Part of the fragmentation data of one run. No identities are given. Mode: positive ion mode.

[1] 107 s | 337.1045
337.1018:100 176.0705:52 85.0262:12 249.0642:10 159.0258:9 200.0464:8 166.0761:8 249.0216:7 225.0987:7 212.0597:6 237.0558:5 97.0276:5 233.0879:5 127.0359:5 178.0635:5 260.8708:5 299.0847:5 335.1304:5

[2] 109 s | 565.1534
337.1050:100 565.1483:100 291.0351:76 283.0621:71 207.0652:71 433.1183:64 313.0717:52 415.1089:51 337.0709:37 314.0741:32 245.0335:28 397.0925:24 309.0798:19 326.1107:19 416.1034:19 209.0529:14 264.1085:14 313.0159:14

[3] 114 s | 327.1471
149.0617:100 223.1328:76 205.1205:59 271.0975:49 285.1156:48 239.0707:48 127.0403:41 224.1393:40 155.0865:39 113.0262:30 167.0764:28 206.1205:25 285.7650:23 185.0874:20 259.0788:20 124.0817:19 223.0135:19 227.0634:19

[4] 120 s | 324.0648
324.0651:100 221.0380:29 152.0152:20 297.1126:12 204.0349:11 163.0543:10 203.0293:10 278.0689:9 178.0333:7 287.1239:7 119.0623:6 121.0205:6 248.0700:6 191.0409:6 254.0633:6 187.0155:6 222.0403:6 265.1623:6

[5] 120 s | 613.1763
463.1212:100 481.1379:52 151.0381:46 446.1329:33 152.0415:31 195.0303:31 361.0910:29 297.0579:28 193.0351:27 343.0746:25 445.1152:24 85.0293:22 595.1784:22 279.0567:22 261.0434:20 449.1487:20 593.1588:20 427.0939:19

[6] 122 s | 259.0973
259.0949:100 229.0486:20 205.0520:8 217.0535:8 189.0572:8 230.0583:5 227.0743:4 231.1058:4 177.0526:4 201.0548:3 244.0771:3 243.0596:3 215.0291:3 219.0597:3 247.0885:3 203.0410:3 153.0731:2 238.0617:2

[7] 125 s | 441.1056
169.1002:100 193.0493:93 152.0698:59 185.0473:28 276.1250:21 212.1765:21 145.0475:20 170.1020:20 133.0292:17 289.0504:17 146.0574:16 438.1710:14 178.0592:14 191.0669:14 154.1279:13 175.0862:13 171.1005:13 317.1078:13

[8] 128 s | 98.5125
98.5108:100 87.0045:19 96.0080:18

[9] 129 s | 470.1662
222.1136:100 177.0550:42 470.1618:21 145.0274:16 223.1149:13 207.1353:11 140.0720:9 189.1318:9 225.1471:7 291.0368:5 450.1840:5 452.2027:5 449.1908:5 226.0542:5 255.2031:5 173.0935:5 136.0376:5 204.1108:5

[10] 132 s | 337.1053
337.1069:100 127.0405:19 306.1282:9 291.9458:8 200.0783:7 147.0313:7 186.0747:7 313.0757:6 326.0687:6 275.1916:6 308.9032:6 88.9538:6 231.0504:6 128.0455:6 335.0775:5 327.0444:5 170.0722:5 175.0765:5

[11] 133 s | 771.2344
343.0822:100 771.2294:93 313.0704:71 445.1145:57 367.0809:44 303.0867:39 427.1006:36 409.0911:29 397.0912:29 753.2285:28 463.1243:28 344.0834:20 314.0772:18 465.1382:16 754.2355:16 353.1031:14 368.0854:13 625.1828:12

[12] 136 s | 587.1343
587.1382:100 455.0931:36 584.1259:17 584.6324:17 437.0844:15 585.1426:10 365.0615:8 387.0331:7 283.0594:6 456.1003:6 433.1107:6 405.0457:6 419.0698:5 305.0448:5 313.0683:5 438.0903:4 417.0489:3 467.0979:3

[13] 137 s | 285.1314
285.1296:100 268.0575:9 176.9759:7 191.0381:7 180.1267:6 162.0009:6 236.0404:6 191.0221:5 229.0647:5 164.1458:5 242.0418:5 246.0634:5 279.0972:5 140.0708:5 176.9966:4 267.2771:4 121.0990:4 260.0448:4

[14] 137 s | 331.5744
149.0602:100 319.0465:20 150.0608:15 320.0664:14 127.0348:13 284.0714:11 107.0840:10 212.9960:10 252.0894:10 317.1234:9 221.0959:8 313.0809:8 151.0344:8 257.0515:8 271.0733:8 201.0126:7 320.0185:7 91.0508:7

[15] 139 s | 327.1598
327.1574:100 239.0695:38 285.1120:30 297.1165:23 271.0978:20 272.1019:15 316.0650:15 271.0838:14 211.0751:13 239.1176:13 203.0369:12 237.0919:12 220.9996:11 102.9706:11 271.0600:10 254.0572:10 214.0912:9 171.0187:8

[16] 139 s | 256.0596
209.0597:100 175.0971:83 256.0581:56 229.0548:32 217.0466:29 84.0557:25 211.0616:24 194.0479:22 174.0933:21 212.0591:20 201.0485:18 189.0602:16 210.0636:15 214.0841:13 173.0605:12 173.0796:12 246.0775:11 251.0638:11

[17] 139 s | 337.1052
337.1035:100 136.0572:12 204.1253:8 207.0621:7 255.0617:6 219.0253:6 267.8716:6 188.0818:5 319.0721:5 325.0490:5 310.0626:5 315.0361:5 154.0763:4 312.8935:4 145.0942:4 174.0661:4 195.9742:4 147.0721:4

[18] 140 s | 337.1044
337.1057:100 335.1553:6 189.0063:4 319.0607:4 204.1146:4 335.1216:4 306.1109:3 279.0549:3 306.1311:3 231.0308:3 285.0390:3 293.0804:3 177.0280:3 211.0164:3 218.9454:3 121.0661:3 177.0576:3 152.9783:3

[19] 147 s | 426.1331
426.1324:100 424.0928:35 221.0384:7 324.0610:7 423.0905:6 178.0321:6 408.1173:6 203.0294:5 380.1036:5 204.0341:5 152.0166:4 219.0206:4 128.0321:3 270.0792:3 278.0517:3 323.1038:3 120.0415:2 186.0533:2

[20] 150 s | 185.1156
185.1159:100 179.9626:13 128.9525:10 115.9768:8 141.9582:8 125.9814:7 167.1058:7 179.0047:7 117.9770:6 131.9727:4 114.9664:4

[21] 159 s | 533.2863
533.2866:100 207.0655:64 177.0544:27 178.0552:18 147.0443:12 207.1390:12 259.0931:11 160.0773:10 289.0999:10 530.2901:10 471.2403:9 379.8170:8 110.8869:8 206.0943:8 531.1179:8 220.0900:8 111.0793:7 201.0578:7

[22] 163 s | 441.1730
441.1738:100 289.0521:19 397.1815:19 439.2231:15 290.0607:8 439.1922:8 97.0280:7 423.1549:7 279.0674:6 289.0186:6 375.1251:6 175.0387:6 386.1273:6 287.0535:5 398.1939:5 361.1021:5 348.0804:5 355.1798:4

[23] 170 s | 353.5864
301.0713:100 302.0774:40 286.0404:24 258.0508:21 200.9901:16 305.0721:15 234.9876:14 277.0031:14 109.0260:13 122.0633:12 237.1478:12 331.1007:12 244.0100:11 311.0781:11 332.1912:11 136.0426:10 146.9678:10 314.1005:10

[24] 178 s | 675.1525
675.1504:100 329.0845:25 349.1228:18 353.0220:10 347.0697:6 354.0305:6 330.0759:6 205.1282:5 331.0971:5 531.1310:5 163.0664:5 593.2041:5 453.9219:5 356.1299:5 613.1489:5 422.0501:4 127.0406:4 341.9233:4

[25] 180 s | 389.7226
389.7193:100 375.7221:24 86.0960:21 340.2046:21 97.0282:19 296.0519:18 301.0018:15 185.0877:15 207.0644:15 340.7078:15 279.0507:14 130.0630:14 267.1549:14 303.0357:14 387.1985:14 212.1409:12 319.9891:12 192.1186:12

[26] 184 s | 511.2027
177.0560:100 494.1776:81 145.0273:32 495.1773:25 178.0562:22 307.1301:14 127.0433:14 191.0777:12 350.1301:8 451.1822:7 264.0855:7 435.1710:7 305.1483:7 397.0950:6 337.0540:6 509.1435:6 227.1600:5 496.1914:5

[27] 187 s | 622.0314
622.0327:100 317.0680:16 318.1013:10 243.9448:9 308.0595:8 347.9764:8 475.8995:8 147.0992:8 540.0139:8 330.0980:8 478.0909:8 577.3077:8 393.9690:8 212.9225:7 433.1412:7 601.1509:7 109.1055:7 285.1200:7

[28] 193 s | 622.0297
622.0309:100 317.0638:11 207.0605:10 315.0868:10 241.9476:6 309.9538:6 249.0958:5 540.0094:5 335.2438:5 177.0538:4 279.0082:4 393.9685:4 173.1027:4 618.2265:4 143.1056:4 254.9299:4 525.0832:4 248.9118:4

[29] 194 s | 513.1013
513.1047:100 337.0536:44 177.0557:35 145.0328:29 199.0402:18 328.0331:13 306.9888:11 252.0707:11 178.0539:11 299.0751:11 173.0975:10 499.0042:10 253.1439:9 269.1148:9 217.1610:9 335.2103:9 355.1038:8 174.0482:8

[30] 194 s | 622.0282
622.0263:100 317.0636:12 475.9980:10 207.0706:7 481.0494:7 365.1372:6 540.0157:6 218.8965:5 355.1274:5 370.1808:5 177.0521:5 288.9857:5 513.1140:5 243.1516:4 311.9449:4 508.7020:4 529.1675:4 600.1547:4

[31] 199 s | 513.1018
513.0982:100 177.0551:55 337.0556:36 145.0280:14 149.0560:8 499.0296:7 469.1206:6 338.0552:6 134.0375:5 199.0444:5 135.0814:5 457.1913:5 497.1879:5 146.0337:4 269.0267:4 235.0571:4 402.1086:4 479.1973:4

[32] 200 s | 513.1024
513.1014:100 337.0561:60 199.0361:29 145.0253:27 177.0546:27 259.0919:12 207.0676:11 388.4178:10 251.0734:10 178.0590:10 420.1580:10 256.1041:9 402.6964:9 215.0236:9 301.0861:9 391.0650:8 462.0691:8 449.9957:8

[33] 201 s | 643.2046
355.1153:100 337.1075:96 305.0839:39 325.1060:24 355.0784:23 356.1221:20 290.0587:20 338.1105:18 319.0917:18 137.0588:16 201.0529:14 206.0743:14 337.0536:13 297.1109:12 277.0849:12 294.0843:11 177.0520:11 266.0984:9

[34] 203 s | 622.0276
622.0261:100 207.0633:17 315.0919:8 204.9747:7 133.1028:7 245.9347:7 540.0584:6 603.4594:6 613.1993:6 413.9745:5 540.0016:5 549.2659:5 590.5952:5 225.1878:5 281.1832:5 289.0538:5 177.0553:5 141.8212:5

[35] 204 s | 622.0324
622.0306:100 207.0676:11 337.1010:9 177.0529:8 476.0143:8 377.0732:6 206.9664:6 274.1203:6 281.1716:6 331.9572:6 455.9817:6 365.1456:5 193.1598:5 482.1391:5 619.1600:5 315.0931:5 290.9296:5 150.0900:5

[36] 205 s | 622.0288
622.0276:100 207.0739:13 369.1195:11 365.1371:10 619.2587:9 489.8502:9 208.0849:9 317.0751:8 205.1228:8 245.9403:8 540.0066:8 281.1769:8 603.5257:7 393.9644:7 453.0804:7 376.0420:6 438.1678:6 255.1448:6

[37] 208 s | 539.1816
121.0291:100 539.1777:33 377.1149:22 281.0776:11 207.0645:7 309.0492:7 507.4966:6 537.2675:6 372.0898:5 122.0337:5 105.0319:4 208.0704:4 377.0735:4

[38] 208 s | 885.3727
885.3818:100 330.1465:25 146.0603:21 157.0970:13 286.1581:13 798.3405:12 136.0801:11 207.0642:11 294.1161:11 719.2892:10 217.1282:9 260.1423:8 331.1523:7 216.1205:7 369.1096:7 266.1363:7 492.2209:7 799.3522:7

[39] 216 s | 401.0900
105.0346:100 347.0816:13 349.0604:13 226.0872:11 213.0563:10 147.0856:9 371.0795:9 169.0980:8 193.0893:8 270.0471:8 399.1988:8 177.1343:8 300.9193:8 279.0299:7 149.0589:7 327.1610:7 378.0147:7 122.0305:6

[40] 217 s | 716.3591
716.3594:100 714.3872:36 369.1108:13 698.3506:12 454.2620:11 167.0811:10 207.0638:10 185.0937:8 195.1137:8 511.1421:8 688.3627:8 294.1506:7 353.1155:7 713.1183:7 347.0765:7 464.2333:7 311.0206:6 455.2597:6

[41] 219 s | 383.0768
105.0337:100 383.0742:22 313.1445:22 106.0376:12 363.6509:8 121.1026:7 239.1367:7 381.1501:6 254.9989:5 266.0267:5 361.0844:5 367.2650:5 257.0887:4

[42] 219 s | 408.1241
408.1219:100 221.0398:12 324.0650:11 152.0134:10 178.0296:8 204.0400:7 187.0526:6 203.0259:6 187.0178:6 333.0800:5 186.0443:5 364.9162:5 200.9431:4 373.0536:4 382.0529:4 171.0533:4 132.0108:4 305.0913:4

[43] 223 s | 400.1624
134.0621:100 296.1119:28 135.0611:19 400.1606:18 85.0323:17 152.0703:12 383.6540:12 243.0466:11 311.3729:10 323.0724:10 189.0900:10 341.2277:9 84.9578:9 191.0166:9 311.1003:9 127.0367:8 216.0772:7 159.1146:7

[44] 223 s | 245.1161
245.1169:100 189.0540:31 210.0755:21 213.1026:17 176.0312:15 173.0019:13 195.0213:12 95.0864:10 226.1551:10 161.0609:10 215.0876:8 214.0567:7 211.1334:6 192.8577:5

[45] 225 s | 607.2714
469.2244:100 423.2123:72 487.2288:71 441.2214:47 529.2404:42 488.2314:39 470.2255:36 363.2007:30 424.2208:29 399.2147:25 209.1391:24 451.2204:24 183.1128:23 323.2472:23 445.2376:23 349.1457:22 197.1273:22 433.1974:21

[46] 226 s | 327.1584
327.1619:100 239.0699:35 299.0556:32 271.0941:26 285.1138:20 297.1136:14 125.0988:13 259.1019:10 310.9234:9 255.0670:9 143.0853:8 211.0746:8 156.0861:8 270.0759:7 286.0894:7 154.0830:7 131.0496:6 243.0951:6

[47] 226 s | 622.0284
622.0294:100 487.2330:15 547.2598:12 540.0049:8 469.2163:7 207.0608:7 271.1365:7 505.5925:6 423.2218:6 245.9854:6 607.2585:6 177.0574:5 535.2170:5 147.1210:5 451.2207:5 442.2289:5 95.0861:4 275.1745:4

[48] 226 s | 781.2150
331.0811:100 316.0604:25 187.0569:19 317.0657:15 437.6555:12 332.0755:12 532.0979:12 205.1199:11 451.1144:11 135.1172:11 732.1494:10 195.0765:10 244.0646:10 300.1389:10 188.0565:9 209.1573:9 229.0814:9 452.0600:9

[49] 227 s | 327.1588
271.0999:100 285.1163:87 239.0731:83 297.1145:51 253.0844:27 299.0605:26 217.0499:25 185.0591:25 225.0587:23 303.9931:20 215.0720:18 274.0863:18 173.0567:18 225.1349:18 256.0892:18 279.0710:18 293.1471:18 272.1023:17

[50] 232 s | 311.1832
311.1829:100 187.0668:15 284.9181:14 293.2200:14 277.1471:14 280.0504:10 162.9981:10 285.8839:9 232.9357:9 291.1401:9 309.2005:9 147.1187:8 152.1152:8 278.9651:8 139.1164:8 173.0090:8 235.1181:8 251.9793:8

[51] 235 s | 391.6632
391.6655:100 149.0223:11 304.1042:10 383.1560:9 98.0611:8 311.1598:8 135.0679:8 247.1000:8 360.1365:8 387.2017:8 320.1355:7 345.1402:7 207.0718:7 321.1327:7 271.0234:6 354.1476:6 373.6547:6 335.1349:6

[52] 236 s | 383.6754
383.6771:100 130.0638:11 368.7252:6 375.1674:5 375.6727:4 199.0756:3 374.6735:3 307.3353:3 325.1482:3 216.0673:3 224.1000:3 285.1121:3 185.9671:3 288.1475:3 313.1458:3 232.9706:3 238.2188:3 341.2419:3

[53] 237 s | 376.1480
376.1488:100 130.0644:14 314.0980:4 229.9940:4 265.7747:4 266.0905:3 355.0399:3 144.0420:3 283.1053:3 354.1625:3 339.0610:3 280.0220:3 121.0599:2 207.0621:2 325.0948:2 237.0940:2 258.0631:2 333.6702:2

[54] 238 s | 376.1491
376.1479:100 130.0653:14 170.0619:6 217.0539:6 296.0909:5 314.1385:5 319.0852:5 210.1373:5 131.0633:5 333.0246:5 369.1410:5 148.9183:4 234.1384:4 312.1809:4 357.1428:4 242.9574:4 351.0129:4 330.9188:4

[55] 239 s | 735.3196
735.3240:100 715.3536:14 707.3267:13 733.3015:11 732.2748:9 714.3425:9 283.1349:8 375.1152:8 489.3129:8 715.4626:8 359.0144:7 468.2066:7 496.9913:7 593.1827:7 283.1624:7 121.0664:6 123.0779:6 211.0586:6

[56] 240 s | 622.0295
622.0272:100 540.0151:11 603.2416:8 413.9949:7 213.9598:7 393.9702:7 205.1568:6 289.9527:6 375.1054:6 415.9363:6 620.4713:6 177.0633:5 418.1592:5 109.0287:5 185.0438:5 455.9951:5 558.0256:5 195.1006:5

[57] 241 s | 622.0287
622.0285:100 475.9966:11 207.0659:8 381.0984:7 121.0299:7 245.9432:6 349.9697:6 518.6671:6 541.0018:6 477.9921:6 572.9633:6 305.9164:5 512.5994:5 274.1126:5 183.1654:5 187.9840:5 243.9259:5 326.1111:5

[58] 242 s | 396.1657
166.0504:100 121.0296:13 167.0524:12 234.1126:10 234.0857:9 272.0904:5 357.0013:5 238.0391:4 263.1495:4 145.0473:4 147.1158:4 355.8738:4 148.0413:4 316.9767:4 369.7597:4

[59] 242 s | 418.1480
418.1451:100 350.0883:14 359.1180:13 344.0892:12 381.0889:8 256.8932:8 332.9443:6 378.0543:6 384.8738:6 297.0488:6 243.0789:6 252.9406:6 171.1138:6 269.0852:6 359.0545:6 400.0822:6 113.0223:5 193.0478:5

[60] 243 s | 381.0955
381.0992:100 366.0712:16 313.1435:13 207.0142:11 366.8896:9 353.2417:9 230.9539:8 215.1098:8 366.0337:7 256.1063:7 354.9658:7 249.0182:6 284.2465:5 340.2215:5 314.1212:5 124.0381:5 217.0730:5 314.1515:5

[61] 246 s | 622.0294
622.0239:100 245.9362:24 540.0040:18 558.0198:10 361.1034:9 311.9447:9 461.8904:9 246.9273:8 510.1245:8 339.2463:8 289.9417:8 311.1222:8 382.0973:8 165.0728:7 168.9724:7 266.9335:7 396.9344:7 411.2062:7

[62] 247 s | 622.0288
622.0253:100 235.0649:10 475.9892:9 287.9455:8 228.9536:8 309.9492:7 85.0291:7 254.0567:7 266.9410:7 593.6343:7 101.0233:7 272.9429:7 470.0988:6 233.1399:6 601.2694:6 109.0127:6 236.9959:6 323.9142:6

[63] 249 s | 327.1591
327.1568:100 239.0675:18 271.0935:18 255.0684:11 285.1157:9 253.0853:8 213.0562:8 126.8839:8 259.0994:7 297.0998:7 271.0534:6 241.0566:5 267.1563:5 227.0662:5 297.8799:5 295.1289:5 226.0632:4 217.0519:4

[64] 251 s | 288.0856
273.0624:100 288.0848:90 274.0647:12 216.0632:12 230.0406:10 244.0645:9 245.0639:6 229.0882:5 273.0083:5

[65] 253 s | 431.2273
431.2216:100 187.0969:34 169.0896:22 227.1284:16 356.1088:15 245.1390:13 207.0562:11 265.0451:11 126.0235:11 294.9239:11 370.6525:11 112.0500:10 428.6730:10 393.9661:9 361.3564:9 242.0613:8 346.9580:8 246.1025:8

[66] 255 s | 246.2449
246.2460:100 189.0550:34 131.0439:16 235.0929:15 192.0619:11 229.1208:11 202.9842:10 228.2310:10 171.0821:8 187.0307:7 202.2197:7 215.0834:7 199.0590:5 189.1853:5

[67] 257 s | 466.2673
431.2278:100 245.1407:83 187.0940:41 432.2289:39 246.1418:28 129.0552:24 373.1925:21 219.1690:15 247.0966:13 127.0417:12 447.1397:12 163.0427:11 304.0642:11 346.8675:11 381.0793:11 433.2302:11 202.1727:10 336.9363:10

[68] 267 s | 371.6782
371.6801:100 362.6725:15 349.6686:13 350.1726:7 341.1550:7 258.1043:7 314.0983:6 143.0670:6 318.6703:6 360.0987:6 342.0780:6 309.1497:5 327.1682:5 220.0945:5 348.6693:4 112.0382:4 201.0965:4 230.1181:4

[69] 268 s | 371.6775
371.6798:100 327.1616:32 350.1654:28 349.6626:20 328.1555:11 327.1266:10 307.1548:10 119.9235:8 251.0583:8 341.6731:8 346.9183:7 185.0760:7 194.1012:7 273.1622:7 270.9886:7 172.1198:7 243.1299:7 341.1269:7

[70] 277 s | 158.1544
158.1567:100 90.9760:20 148.0263:14 124.9948:9 97.9693:8 128.0618:8 129.9489:8 123.1096:5

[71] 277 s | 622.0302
622.0243:100 540.0016:18 393.9664:12 558.0048:10 478.0049:9 93.0697:9 267.9345:9 404.9790:7 458.0128:7 475.9923:7 280.0887:6 177.0538:6 186.9586:6 549.0208:6 266.0185:6 288.9326:6 492.4428:5 539.3022:5

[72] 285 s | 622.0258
622.0283:100 540.0070:13 365.1413:7 124.0625:6 504.7913:6 444.0688:5 273.0676:5 391.9715:5 365.0772:5 595.3221:5 387.8792:4 532.6555:4 401.0548:4 271.0765:4 269.9346:4 349.1600:4 354.2439:4 475.9955:4

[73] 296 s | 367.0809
367.0814:100 365.1040:78 124.0051:17 365.1633:14 222.9439:12 333.0396:9 138.9113:9 140.0681:9 345.0538:9 322.8957:9 344.0448:9 344.0857:9 101.0652:8 161.0986:8 364.9780:8 274.9235:7 310.1292:7 129.0803:6

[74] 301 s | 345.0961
345.0956:100 284.0675:30 169.0775:18 312.0602:15 181.0131:13 151.0389:12 163.0772:12 330.0809:12 317.0634:12 299.8705:12 149.0608:11 325.2620:11 171.0630:11 134.0685:10 287.0488:10 209.1187:10 272.8482:10 296.9207:9

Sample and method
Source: Citrus sinensis
Acquired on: maXis 4G
Study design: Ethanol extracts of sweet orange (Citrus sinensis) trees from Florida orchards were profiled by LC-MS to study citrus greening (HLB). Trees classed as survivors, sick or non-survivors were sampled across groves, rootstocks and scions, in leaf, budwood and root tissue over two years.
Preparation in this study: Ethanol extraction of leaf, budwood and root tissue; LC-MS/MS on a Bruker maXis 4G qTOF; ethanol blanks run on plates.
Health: Sick
Extract: ethanol
Disease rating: 4
Setting: orchard grove
Strain: Valencia scion
Material: Leaf
Genotype: rootstock Swingle
Project: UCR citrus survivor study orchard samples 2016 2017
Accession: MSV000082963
